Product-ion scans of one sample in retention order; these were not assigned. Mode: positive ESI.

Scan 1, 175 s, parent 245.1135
154.051|1.00,
120.055|0.94,
98.031|0.24,
172.092|0.18,
70.032|0.14,
153.044|0.12,
245.114|0.10,
103.026|0.09,
217.117|0.08,
155.055|0.07,
121.058|0.07,
126.053|0.04,
137.047|0.03,
112.000|0.03,
131.024|0.03,
125.045|0.03,
91.024|0.03,
148.053|0.02,
173.095|0.02,
105.042|0.02,
93.040|0.01,
199.105|0.01,
99.034|0.01,
170.076|0.01,
130.040|0.01

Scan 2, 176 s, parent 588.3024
169.113|1.00,
263.126|0.91,
197.110|0.69,
326.161|0.54,
166.065|0.33,
209.075|0.23,
181.077|0.19,
264.129|0.18,
70.032|0.17,
588.302|0.15,
120.055|0.11,
170.116|0.11,
327.165|0.09,
198.114|0.09,
374.163|0.09,
392.175|0.08,
183.130|0.07,
211.126|0.07,
298.165|0.04,
167.068|0.04,
229.101|0.04,
235.141|0.03,
199.090|0.03,
210.078|0.03,
227.087|0.03,
375.167|0.03,
423.221|0.03,
308.150|0.03

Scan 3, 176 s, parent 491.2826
245.114|1.00,
169.113|0.18,
120.055|0.15,
246.117|0.14,
428.256|0.13,
70.032|0.09,
217.117|0.08,
197.110|0.05,
175.099|0.05,
154.052|0.04,
155.059|0.04,
338.125|0.04,
229.139|0.04,
411.229|0.03,
116.044|0.03,
183.129|0.03,
136.052|0.03,
429.259|0.03,
354.205|0.02,
371.233|0.02,
227.087|0.02,
127.061|0.02,
129.077|0.02,
226.139|0.02,
266.100|0.02,
170.116|0.02,
247.121|0.02,
351.194|0.02

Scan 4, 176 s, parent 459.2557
263.126|1.00,
360.184|0.67,
169.113|0.36,
70.032|0.24,
197.110|0.23,
264.129|0.20,
348.181|0.18,
361.186|0.17,
126.029|0.10,
120.055|0.07,
129.077|0.07,
155.060|0.06,
251.124|0.06,
86.066|0.06,
170.117|0.06,
98.031|0.06,
195.094|0.05,
183.129|0.05,
127.061|0.04,
110.043|0.04,
72.048|0.04,
229.138|0.03,
217.117|0.03,
167.098|0.03,
349.185|0.03,
166.065|0.03,
213.106|0.03,
198.111|0.03

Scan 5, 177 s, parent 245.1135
154.051|1.00,
120.055|0.98,
98.031|0.26,
172.091|0.17,
70.032|0.15,
153.044|0.13,
103.026|0.10,
245.114|0.09,
217.117|0.07,
121.058|0.07,
155.055|0.07,
137.047|0.03,
126.053|0.03,
111.999|0.03,
131.025|0.02,
91.025|0.02,
125.046|0.02,
173.094|0.02,
148.053|0.02,
93.040|0.02,
105.042|0.02,
99.034|0.01,
170.076|0.01,
218.119|0.01

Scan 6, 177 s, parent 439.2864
229.139|1.00,
326.198|0.70,
183.130|0.23,
70.032|0.19,
230.142|0.15,
327.201|0.15,
211.127|0.15,
126.030|0.09,
86.066|0.09,
98.031|0.08,
195.095|0.05,
184.133|0.03,
129.077|0.03,
169.113|0.03,
212.130|0.02,
167.097|0.02,
263.126|0.02,
328.202|0.02,
439.287|0.02,
231.145|0.02,
197.110|0.02,
167.133|0.02,
155.132|0.01,
226.139|0.01,
136.051|0.01,
213.106|0.01,
120.055|0.01,
308.186|0.01

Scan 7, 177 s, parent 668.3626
229.139|1.00,
212.086|0.53,
440.245|0.38,
230.142|0.13,
184.089|0.11,
441.248|0.11,
201.105|0.10,
343.189|0.08,
70.032|0.07,
167.061|0.07,
309.137|0.06,
195.058|0.06,
213.089|0.06,
326.162|0.05,
244.114|0.05,
183.130|0.04,
423.218|0.04,
229.104|0.04,
264.122|0.03,
86.066|0.03,
189.067|0.03,
171.056|0.03,
155.059|0.03,
377.211|0.02,
327.162|0.02,
129.077|0.02,
115.059|0.02,
292.117|0.02

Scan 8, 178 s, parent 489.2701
169.113|1.00,
428.257|0.85,
116.044|0.38,
197.111|0.33,
338.126|0.26,
70.032|0.24,
429.260|0.21,
175.099|0.19,
226.139|0.18,
129.077|0.18,
227.087|0.17,
411.229|0.15,
263.126|0.15,
155.059|0.13,
369.229|0.13,
371.233|0.13,
409.202|0.13,
354.206|0.11,
170.116|0.11,
245.114|0.10,
136.051|0.10,
84.050|0.10,
437.198|0.09,
217.117|0.09,
120.055|0.08,
241.066|0.07,
389.178|0.07,
84.013|0.07

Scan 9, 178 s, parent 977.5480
977.547|1.00,
411.230|0.03,
737.469|0.02,
354.206|0.02,
175.098|0.02,
244.114|0.01,
437.197|0.01,
326.198|0.01,
171.056|0.01,
189.068|0.01,
974.477|0.01,
155.059|0.01,
524.314|0.01,
286.128|0.01,
975.479|0.01,
285.144|0.01,
357.169|0.01,
169.113|0.01,
229.138|0.01,
127.062|0.01,
314.160|0.01,
341.172|0.01,
975.552|0.01,
115.059|0.01,
183.129|0.01,
409.199|0.01,
738.474|0.01,
412.233|0.01

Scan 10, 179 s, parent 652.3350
279.122|1.00,
211.127|0.39,
183.130|0.26,
136.051|0.22,
652.334|0.19,
280.125|0.17,
374.199|0.14,
233.114|0.13,
442.192|0.11,
261.110|0.10,
427.249|0.10,
70.032|0.10,
244.115|0.07,
212.129|0.06,
171.055|0.05,
86.066|0.05,
539.248|0.04,
155.059|0.04,
184.133|0.04,
326.198|0.04,
356.189|0.04,
443.195|0.04,
375.203|0.03,
226.103|0.03,
471.256|0.03,
229.139|0.03,
189.067|0.03,
120.054|0.03

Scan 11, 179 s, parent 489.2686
116.044|1.00,
263.125|0.65,
169.113|0.64,
129.077|0.55,
70.032|0.52,
226.139|0.51,
197.110|0.50,
227.087|0.43,
136.052|0.40,
120.054|0.37,
428.256|0.31,
84.050|0.27,
217.117|0.26,
229.139|0.26,
389.210|0.24,
326.161|0.22,
245.112|0.21,
389.178|0.18,
233.113|0.15,
102.027|0.15,
183.130|0.15,
225.106|0.14,
240.119|0.14,
261.109|0.13,
155.059|0.12,
84.013|0.12,
175.099|0.12,
213.105|0.12

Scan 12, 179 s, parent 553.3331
326.197|1.00,
229.139|0.78,
200.121|0.24,
327.201|0.22,
230.142|0.12,
228.118|0.06,
70.032|0.04,
195.094|0.04,
155.096|0.04,
126.030|0.04,
183.093|0.03,
201.125|0.03,
86.066|0.03,
325.176|0.03,
328.203|0.02,
141.079|0.02,
167.097|0.02,
110.044|0.02,
183.129|0.01,
129.077|0.01,
231.144|0.01,
211.127|0.01,
155.060|0.01,
120.055|0.01,
213.106|0.01,
171.056|0.01,
98.031|0.01

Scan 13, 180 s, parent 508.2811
244.151|1.00,
136.051|0.85,
337.214|0.80,
217.117|0.77,
365.211|0.54,
233.113|0.38,
155.060|0.37,
261.110|0.36,
183.130|0.35,
245.114|0.32,
252.120|0.28,
120.055|0.27,
70.032|0.25,
147.090|0.18,
426.747|0.18,
338.218|0.17,
226.139|0.17,
508.281|0.15,
304.681|0.15,
245.154|0.14,
129.077|0.13,
427.248|0.13,
366.214|0.13,
218.120|0.12,
240.155|0.12,
484.288|0.11,
408.185|0.09,
137.055|0.08

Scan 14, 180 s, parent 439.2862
183.130|1.00,
211.127|0.84,
229.139|0.82,
326.197|0.44,
70.032|0.22,
86.066|0.14,
116.044|0.13,
184.133|0.12,
212.130|0.12,
230.142|0.11,
324.218|0.09,
327.201|0.09,
126.030|0.09,
98.031|0.07,
439.286|0.07,
195.094|0.03,
120.055|0.03,
129.077|0.02,
342.229|0.02,
136.051|0.02,
231.150|0.02,
325.220|0.02,
155.132|0.02,
226.138|0.02,
167.097|0.02,
167.134|0.02,
165.034|0.01,
185.142|0.01

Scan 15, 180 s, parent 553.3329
326.198|1.00,
229.139|0.82,
200.121|0.24,
327.201|0.21,
230.143|0.12,
228.119|0.07,
70.032|0.07,
155.096|0.04,
126.029|0.04,
195.095|0.04,
86.066|0.04,
201.124|0.03,
183.094|0.03,
183.129|0.03,
325.178|0.03,
141.079|0.02,
328.203|0.02,
129.077|0.02,
120.055|0.02,
167.098|0.02,
231.144|0.02,
211.127|0.02,
155.060|0.02,
110.044|0.01,
136.051|0.01,
266.137|0.01,
127.062|0.01,
98.031|0.01

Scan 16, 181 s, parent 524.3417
169.113|1.00,
197.110|0.71,
136.051|0.29,
233.113|0.29,
217.116|0.26,
116.044|0.26,
261.110|0.25,
185.145|0.21,
70.032|0.20,
213.142|0.20,
120.054|0.20,
310.203|0.19,
245.113|0.18,
263.125|0.18,
312.180|0.17,
215.122|0.14,
170.116|0.11,
198.112|0.11,
211.127|0.11,
183.130|0.10,
155.060|0.09,
86.066|0.07,
408.185|0.07,
127.061|0.06,
129.077|0.06,
360.180|0.06,
229.139|0.05,
226.103|0.05

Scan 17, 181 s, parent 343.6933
214.113|1.00,
229.138|0.61,
70.032|0.51,
169.087|0.39,
197.085|0.36,
112.060|0.20,
157.086|0.20,
186.116|0.20,
311.172|0.17,
155.059|0.16,
217.118|0.16,
142.075|0.13,
120.054|0.11,
215.115|0.10,
183.130|0.09,
154.076|0.07,
127.061|0.07,
140.058|0.07,
230.143|0.07,
225.083|0.06,
310.189|0.06,
86.066|0.06,
156.057|0.06,
116.045|0.06,
312.173|0.05,
274.141|0.05,
294.144|0.05,
137.037|0.04

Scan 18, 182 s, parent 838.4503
594.324|1.00,
838.449|0.83,
365.210|0.67,
337.215|0.65,
230.098|0.35,
595.327|0.33,
609.339|0.27,
366.213|0.16,
183.130|0.15,
245.113|0.14,
252.120|0.14,
155.059|0.13,
338.217|0.10,
610.342|0.10,
577.298|0.09,
581.343|0.09,
217.116|0.08,
741.395|0.08,
229.139|0.07,
596.329|0.07,
399.194|0.07,
440.245|0.07,
428.209|0.06,
512.283|0.06,
211.127|0.06,
171.056|0.06,
474.215|0.05,
244.114|0.05

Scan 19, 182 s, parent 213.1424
140.120|1.00,
114.064|0.33,
72.048|0.31,
86.066|0.24,
168.117|0.18,
154.051|0.15,
84.049|0.12,
213.143|0.12,
100.047|0.12,
72.011|0.11,
211.127|0.11,
185.145|0.10,
70.032|0.08,
138.103|0.07,
113.006|0.06,
195.071|0.06,
98.031|0.06,
141.124|0.06,
98.069|0.05,
126.065|0.05,
167.040|0.05,
196.083|0.04,
170.083|0.04,
114.016|0.04,
169.125|0.03,
185.052|0.03,
211.102|0.03,
85.009|0.02

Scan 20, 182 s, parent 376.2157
120.055|1.00,
229.139|0.69,
70.032|0.39,
183.129|0.32,
183.094|0.18,
166.065|0.14,
121.058|0.13,
86.066|0.12,
263.126|0.10,
217.116|0.10,
230.143|0.09,
130.040|0.07,
211.126|0.07,
103.026|0.06,
110.044|0.05,
116.043|0.05,
184.131|0.05,
279.154|0.04,
84.013|0.04,
129.078|0.04,
245.115|0.04,
72.047|0.03,
136.053|0.03,
84.050|0.03,
167.065|0.03,
71.035|0.03,
131.025|0.03,
138.068|0.02

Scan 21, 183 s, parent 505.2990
229.139|1.00,
136.051|0.44,
70.032|0.21,
230.142|0.17,
249.145|0.13,
183.129|0.10,
86.066|0.09,
211.090|0.08,
155.059|0.08,
120.054|0.07,
244.151|0.07,
217.117|0.06,
337.215|0.05,
137.054|0.05,
141.079|0.03,
233.113|0.03,
252.120|0.03,
129.077|0.03,
226.139|0.03,
250.148|0.03,
365.210|0.03,
245.113|0.03,
244.117|0.02,
211.127|0.02,
127.061|0.02,
215.122|0.02,
119.022|0.02,
228.119|0.02

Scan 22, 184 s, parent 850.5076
850.508|1.00,
539.317|0.50,
735.443|0.36,
426.230|0.25,
197.110|0.20,
736.445|0.15,
511.321|0.15,
312.181|0.15,
540.319|0.14,
408.219|0.10,
129.077|0.09,
425.271|0.08,
440.245|0.08,
169.113|0.08,
707.446|0.08,
622.356|0.06,
327.158|0.06,
398.234|0.06,
523.285|0.06,
310.203|0.05,
211.127|0.05,
636.371|0.05,
244.116|0.05,
427.232|0.05,
521.305|0.05,
171.056|0.04,
848.453|0.04,
512.324|0.04

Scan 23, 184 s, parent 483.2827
215.122|1.00,
183.130|0.19,
211.127|0.17,
70.032|0.14,
308.187|0.11,
216.125|0.11,
409.240|0.09,
86.066|0.09,
391.227|0.06,
195.094|0.04,
312.182|0.04,
230.097|0.04,
169.113|0.04,
212.128|0.04,
316.176|0.04,
126.029|0.04,
426.265|0.03,
294.170|0.03,
440.247|0.03,
313.140|0.03,
212.086|0.03,
155.059|0.03,
116.043|0.03,
309.190|0.03,
421.273|0.02,
417.733|0.02,
101.043|0.02,
410.243|0.02

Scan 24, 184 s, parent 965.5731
965.572|1.00,
751.438|0.33,
852.488|0.14,
752.440|0.14,
650.389|0.11,
211.127|0.11,
308.186|0.09,
638.352|0.08,
183.130|0.07,
733.428|0.07,
215.123|0.06,
853.490|0.06,
522.328|0.06,
421.277|0.05,
755.433|0.05,
537.303|0.04,
409.239|0.04,
541.297|0.04,
753.443|0.04,
651.391|0.04,
947.559|0.04,
734.426|0.03,
620.341|0.03,
639.355|0.03,
244.115|0.03,
393.279|0.03,
632.376|0.03,
723.443|0.03

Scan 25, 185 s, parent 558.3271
263.126|1.00,
360.184|0.98,
361.187|0.27,
264.129|0.18,
70.032|0.08,
171.129|0.08,
195.094|0.05,
126.030|0.05,
199.126|0.04,
167.097|0.03,
362.190|0.03,
166.065|0.02,
98.031|0.02,
265.132|0.02,
136.051|0.02,
217.117|0.02,
213.107|0.01,
72.048|0.01,
120.055|0.01

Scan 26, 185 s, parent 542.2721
263.126|1.00,
215.122|0.46,
169.113|0.33,
70.032|0.26,
200.122|0.23,
264.129|0.18,
197.110|0.17,
129.077|0.15,
226.139|0.15,
136.051|0.15,
405.174|0.12,
326.162|0.11,
217.117|0.11,
120.055|0.11,
84.050|0.10,
341.173|0.09,
166.066|0.09,
181.077|0.09,
519.258|0.08,
245.114|0.08,
183.130|0.07,
209.076|0.06,
240.120|0.06,
311.148|0.06,
308.186|0.06,
409.239|0.05,
208.080|0.05,
201.106|0.05

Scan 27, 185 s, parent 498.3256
155.059|1.00,
127.061|0.45,
268.153|0.28,
240.156|0.20,
183.130|0.13,
70.032|0.10,
156.063|0.10,
86.066|0.09,
339.230|0.09,
215.122|0.08,
136.051|0.08,
169.113|0.06,
211.127|0.05,
142.099|0.05,
367.226|0.05,
197.110|0.05,
269.155|0.05,
229.139|0.05,
181.078|0.04,
128.064|0.03,
241.158|0.03,
231.155|0.03,
185.146|0.03,
120.055|0.03,
250.140|0.03,
322.204|0.02,
129.077|0.02,
292.118|0.02

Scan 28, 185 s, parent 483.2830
215.122|1.00,
183.130|0.20,
211.127|0.19,
70.032|0.15,
216.125|0.15,
308.186|0.12,
409.239|0.09,
391.228|0.09,
86.066|0.09,
169.113|0.05,
195.094|0.05,
230.099|0.05,
312.180|0.05,
426.266|0.05,
294.169|0.05,
316.179|0.04,
126.029|0.04,
212.128|0.04,
129.078|0.04,
120.055|0.04,
421.274|0.04,
365.212|0.04,
98.031|0.03,
440.247|0.03,
313.140|0.03,
155.059|0.03,
417.732|0.03,
244.114|0.03

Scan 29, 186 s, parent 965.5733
965.572|1.00,
751.439|0.33,
852.487|0.15,
752.440|0.13,
211.127|0.13,
650.388|0.10,
308.186|0.09,
638.353|0.09,
183.130|0.08,
733.428|0.07,
853.489|0.06,
522.328|0.06,
215.123|0.06,
409.239|0.06,
421.275|0.06,
537.302|0.05,
755.433|0.04,
947.563|0.04,
753.441|0.04,
734.427|0.04,
723.439|0.04,
651.392|0.03,
244.114|0.03,
229.139|0.03,
948.560|0.03,
326.198|0.03,
360.183|0.03,
263.126|0.03

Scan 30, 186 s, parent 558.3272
263.126|1.00,
360.184|0.91,
361.187|0.23,
264.129|0.18,
70.032|0.10,
171.129|0.08,
126.030|0.06,
195.094|0.05,
206.100|0.05,
199.126|0.05,
229.139|0.04,
167.097|0.03,
362.189|0.03,
98.031|0.02,
166.066|0.02,
265.131|0.02,
72.048|0.02,
136.052|0.02,
120.055|0.02,
213.106|0.02,
217.117|0.02,
183.130|0.01,
230.143|0.01,
197.110|0.01,
327.202|0.01,
169.113|0.01

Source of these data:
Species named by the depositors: Skin microbe isolates
Mass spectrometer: impact HD
Preparation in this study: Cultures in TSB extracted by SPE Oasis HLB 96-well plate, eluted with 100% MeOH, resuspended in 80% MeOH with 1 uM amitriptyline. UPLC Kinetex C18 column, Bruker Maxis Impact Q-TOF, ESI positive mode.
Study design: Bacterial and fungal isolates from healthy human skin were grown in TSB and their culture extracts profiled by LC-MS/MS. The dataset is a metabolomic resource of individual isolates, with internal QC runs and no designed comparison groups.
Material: culture extract of skin isolate
Setting: human skin isolate
Medium: TSB
Extract: SPE HLB, 100% MeOH elution
Title: Human Skin Microbiome Isolates
